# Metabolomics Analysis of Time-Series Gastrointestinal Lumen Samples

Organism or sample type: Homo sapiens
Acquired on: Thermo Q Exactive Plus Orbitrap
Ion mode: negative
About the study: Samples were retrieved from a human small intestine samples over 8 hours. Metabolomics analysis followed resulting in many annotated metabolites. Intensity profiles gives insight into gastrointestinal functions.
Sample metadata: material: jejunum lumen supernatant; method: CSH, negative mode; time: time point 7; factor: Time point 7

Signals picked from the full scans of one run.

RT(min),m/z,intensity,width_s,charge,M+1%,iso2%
12.81,114.9347,2.3e5,6,-,-,-
12.81,220.9911,1.1e5,7,-,-,-
12.81,139.0218,9.7e4,2,-,-,-
12.82,243.9523,1.3e5,4,-,-,-
12.82,213.1356,1.3e5,11,-,-,-
12.83,116.9270,5.4e5,14,-,-,-
12.83,629.3641,8.4e4,5,-,-,-
12.84,157.9692,1.8e5,8,-,-,-
12.84,173.9561,1.4e5,2,-,-,-
12.85,211.2261,2.0e5,9,-,-,-
12.86,212.9260,2.8e5,2,-,-,-
12.86,213.0889,1.4e5,6,-,-,-
12.87,215.0809,7.1e4,5,-,-,-
12.88,213.1328,1.3e5,4,-,-,-
12.89,116.9270,5.4e5,4,-,-,-
12.89,212.0450,9.9e4,4,-,-,-
12.91,141.0219,1.0e5,5,-,-,-
12.91,204.9401,9.1e4,4,-,-,-
12.91,212.0407,7.5e4,4,-,-,-
12.93,213.0220,1.1e5,3,-,-,-
